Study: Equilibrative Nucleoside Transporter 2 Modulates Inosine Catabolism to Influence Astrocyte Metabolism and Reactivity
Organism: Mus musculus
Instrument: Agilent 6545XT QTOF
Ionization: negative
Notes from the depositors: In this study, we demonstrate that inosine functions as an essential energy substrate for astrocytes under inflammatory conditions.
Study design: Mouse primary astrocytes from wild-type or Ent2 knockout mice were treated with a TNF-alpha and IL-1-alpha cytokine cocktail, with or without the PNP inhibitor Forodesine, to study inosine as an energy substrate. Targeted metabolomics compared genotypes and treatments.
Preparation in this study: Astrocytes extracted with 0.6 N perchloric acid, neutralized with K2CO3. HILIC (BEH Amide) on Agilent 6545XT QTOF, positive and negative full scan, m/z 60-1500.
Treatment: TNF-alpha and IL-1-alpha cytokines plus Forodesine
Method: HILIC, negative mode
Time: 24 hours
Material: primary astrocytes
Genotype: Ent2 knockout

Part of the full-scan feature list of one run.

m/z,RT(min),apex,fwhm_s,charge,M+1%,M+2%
62.0,3.18,3.2e2,6,-,-,-
173.0,3.19,2.8e2,7,-,-,-
337.0,3.28,3.4e2,4,-,-,-
940.7,3.29,3.4e2,5,-,-,-
434.9,3.29,3.2e2,3,-,-,-
1022.7,3.29,2.8e2,2,-,-,-
592.8,3.30,2.6e2,3,-,-,-
1001.7,3.31,3.8e2,4,1,77,-
1179.7,3.32,3.0e2,2,-,-,-
1030.7,3.32,2.9e2,10,-,-,-
651.9,3.36,3.3e2,11,-,-,-
1011.8,3.37,2.6e2,4,-,-,-
1180.7,3.38,3.4e2,18,-,-,-
1059.7,3.39,3.4e2,18,-,-,-
1305.7,3.41,3.2e2,14,-,-,-
1277.7,3.41,2.6e2,5,-,-,-
1177.7,3.41,3.7e2,11,-,-,-
1060.7,3.43,3.6e2,12,-,-,-
702.8,3.46,2.8e2,15,-,-,-
1275.7,3.47,3.2e2,12,-,-,-
1108.7,3.51,3.3e2,12,-,-,-
1040.3,3.53,3.1e2,12,-,-,-
1087.8,3.53,2.6e2,9,-,-,-
1236.2,3.54,3.1e2,7,1,94,-
1332.7,3.55,3.3e2,10,-,-,-
1157.7,3.55,3.3e2,13,-,-,-
1187.2,3.56,3.2e2,7,-,-,-
1139.3,3.56,2.5e2,4,-,-,-
1177.7,3.56,3.1e2,5,-,-,-
1255.7,3.57,3.4e2,14,-,-,-
1185.7,3.57,2.3e2,5,-,-,-
1109.7,3.58,2.9e2,2,-,-,-
651.9,3.59,2.5e2,3,-,-,-
1062.7,3.66,3.4e2,3,-,-,-
1064.8,3.67,3.3e2,4,-,-,-
130.1,3.67,2.8e2,2,-,-,-
1122.8,3.68,3.4e2,4,-,-,-
1218.8,3.68,2.8e2,2,-,-,-
588.9,3.69,3.3e2,2,-,-,-
1231.0,3.74,3.5e2,2,-,-,-
1026.5,3.75,2.7e2,2,-,-,-
778.9,3.78,3.4e2,2,-,-,-
580.9,3.80,2.8e2,2,-,-,-
556.9,3.81,3.0e2,2,-,-,-
318.9,3.85,3.5e2,7,-,-,-
334.9,3.89,3.4e2,2,-,-,-
117.0,3.89,3.2e2,6,-,-,-
236.9,3.93,2.6e2,5,-,-,-
227.1,3.98,3.4e2,5,-,-,-
86.0,4.00,3.1e2,6,-,-,-
308.1,4.07,2.7e2,3,-,-,-
99.0,4.10,3.1e2,7,-,-,-
197.0,4.12,3.5e2,4,-,-,-
153.0,4.13,2.8e2,5,-,-,-
115.0,4.13,2.7e2,3,-,-,-
236.9,4.20,3.7e2,18,-,-,-
195.1,4.27,3.1e2,5,-,-,-
113.0,4.35,2.9e2,3,-,-,-
97.0,4.35,3.4e2,2,-,-,-
159.0,4.36,3.0e2,2,-,-,-
223.0,4.36,2.9e2,3,-,-,-
236.9,4.43,2.9e2,5,-,-,-
154.9,4.45,3.8e2,8,-,-,-
391.0,4.54,3.7e2,2,-,-,-
407.0,4.55,3.0e2,2,-,-,-
114.0,4.64,3.4e2,3,-,-,-
181.1,4.68,2.9e2,4,-,-,-
116.1,4.72,3.6e2,5,-,-,-
78.0,4.93,3.5e2,14,-,-,-
97.0,4.93,2.7e2,5,-,-,-
558.1,4.95,3.2e2,2,-,-,-
62.0,4.96,3.1e2,5,-,-,-
99.0,5.06,3.0e2,2,-,-,-
81.0,5.28,3.3e2,2,-,-,-
398.9,5.44,3.1e2,3,-,-,-
338.9,5.46,3.2e2,3,-,-,-
99.0,5.60,2.8e2,4,-,-,-
173.0,5.63,3.0e2,3,-,-,-
362.0,5.64,3.5e2,2,-,-,-
255.2,5.67,3.2e2,18,-,-,-
336.0,5.71,3.0e2,6,-,-,-
340.6,5.73,3.7e2,2,-,-,-
123.0,5.73,3.5e2,3,-,-,-
155.0,5.74,3.7e2,8,-,-,-
280.0,5.74,3.3e2,4,-,-,-
141.0,5.75,3.2e2,4,-,-,-
67.0,5.83,3.3e2,12,-,-,-
165.0,5.84,3.7e2,5,-,-,-
296.0,5.84,3.4e2,11,-,-,-
373.0,5.87,3.2e2,6,-,-,-
134.0,5.89,3.4e2,2,-,-,-
201.0,5.90,3.5e2,8,-,-,-
625.9,5.91,2.9e2,3,-,-,-
173.1,6.03,2.9e2,6,-,-,-
116.9,6.11,3.7e2,11,-,-,-
234.0,6.11,3.6e2,13,-,-,-
62.0,6.12,3.6e2,7,-,-,-
78.0,6.12,3.5e2,20,-,-,-
197.0,6.14,3.8e2,4,-,-,-
742.1,6.22,3.5e2,2,-,-,-
404.1,6.23,3.6e2,3,-,-,-
338.0,6.24,3.2e2,2,-,-,-
671.1,6.24,2.9e2,3,-,-,-
337.0,6.33,3.3e2,5,-,-,-
255.2,6.34,3.6e2,43,-,-,-
232.9,6.44,3.2e2,3,-,-,-
192.0,6.47,3.6e2,17,-,-,-
174.9,6.48,3.0e2,3,-,-,-
337.0,6.49,3.0e2,4,-,-,-
80.9,6.63,3.6e2,7,-,-,-
255.2,6.70,3.7e2,23,-,-,-
157.0,6.75,3.0e2,4,-,-,-
157.0,6.88,3.1e2,4,-,-,-
199.0,7.00,3.7e2,5,-,-,-
156.9,7.00,2.9e2,4,-,-,-
80.9,7.13,3.0e2,3,-,-,-
179.0,7.15,3.1e2,3,-,-,-
179.0,7.26,2.9e2,3,-,-,-
272.9,7.34,3.1e2,6,-,-,-
80.9,7.36,2.9e2,11,-,-,-
258.9,7.37,3.4e2,17,-,-,-
259.6,7.46,2.8e2,7,-,-,-
265.1,7.47,3.0e2,5,-,-,-
272.9,7.52,3.3e2,5,-,-,-
80.9,7.53,3.4e2,8,-,-,-
199.0,7.55,2.8e2,7,-,-,-
417.1,7.59,3.0e2,8,-,-,-
179.0,7.60,3.5e2,43,-,-,-
1239.9,7.62,3.0e2,2,-,-,-
257.0,7.73,3.3e2,4,-,-,-
156.9,7.78,3.4e2,28,-,-,-
66.0,7.79,3.0e2,7,-,-,-
189.0,7.80,3.0e2,15,-,-,-
292.9,7.80,2.8e2,6,-,-,-
199.0,7.84,3.5e2,10,-,-,-
120.0,7.87,2.4e2,3,-,-,-
257.0,7.97,3.2e2,4,-,-,-
477.7,7.98,3.1e2,5,-,-,-
483.7,8.07,3.0e2,7,-,-,-
252.0,8.09,2.9e2,11,-,-,-
292.9,8.16,3.1e2,4,-,-,-
477.7,8.19,3.1e2,5,-,-,-
483.4,8.22,2.8e2,4,-,-,-
255.2,8.22,3.7e2,29,-,-,-
129.0,8.23,2.5e2,3,-,-,-
179.0,8.26,2.8e2,5,-,-,-
120.0,8.30,3.6e2,7,-,-,-
80.9,8.31,3.4e2,13,-,-,-
257.0,8.33,3.7e2,19,-,-,-
303.5,8.35,2.8e2,5,-,-,-
477.7,8.37,3.2e2,5,-,-,-
483.4,8.42,3.3e2,9,-,-,-
436.1,8.44,3.5e2,30,-,-,-
167.0,8.45,2.5e2,9,-,-,-
120.0,8.48,3.2e2,9,-,-,-
336.9,8.50,3.3e2,12,-,-,-
80.9,8.51,3.4e2,4,-,-,-
255.2,8.51,3.3e2,9,-,-,-
120.0,8.57,2.6e2,6,-,-,-
66.0,8.61,3.6e2,10,-,-,-
336.9,8.66,2.6e2,4,-,-,-
120.0,8.68,2.6e2,4,-,-,-
477.7,8.69,3.7e2,4,-,-,-
255.2,8.69,3.5e2,17,-,-,-
80.9,8.71,2.9e2,4,-,-,-
120.0,8.82,2.3e2,4,-,-,-
80.9,8.86,3.2e2,3,-,-,-
477.7,8.88,3.5e2,15,-,-,-
120.0,8.92,3.5e2,10,-,-,-
478.1,8.99,3.6e2,5,-,-,-
272.9,9.02,3.3e2,21,-,-,-
255.2,9.06,3.3e2,4,-,-,-
303.5,9.08,2.9e2,2,-,-,-
416.1,9.12,3.0e2,9,-,-,-
120.0,9.14,2.8e2,5,-,-,-
66.0,9.15,2.9e2,3,-,-,-
255.2,9.16,2.7e2,4,-,-,-
426.1,9.21,2.9e2,2,-,-,-
484.1,9.21,3.3e2,3,-,-,-
120.0,9.25,3.3e2,13,-,-,-
301.0,9.26,3.0e2,8,-,-,-
255.2,9.29,3.0e2,4,-,-,-
66.0,9.30,3.5e2,9,-,-,-
303.5,9.31,3.1e2,8,-,-,-
255.2,9.35,2.9e2,3,-,-,-
478.1,9.36,3.6e2,12,-,-,-
416.1,9.36,2.9e2,5,-,-,-
396.9,9.39,2.6e2,3,-,-,-
260.1,9.40,3.0e2,15,-,-,-
281.1,9.41,2.1e2,4,-,-,-
469.1,9.42,2.9e2,5,-,-,-
83.0,9.45,3.7e2,25,-,-,-
301.0,9.48,3.4e2,16,-,-,-
167.0,9.48,3.0e2,7,-,-,-
303.5,9.51,3.5e2,9,-,-,-
396.9,9.52,2.8e2,7,-,-,-
344.0,9.53,3.1e2,5,-,-,-
83.0,9.56,3.5e2,4,-,-,-
347.1,9.56,3.1e2,2,-,-,-
80.9,9.56,3.0e2,9,-,-,-
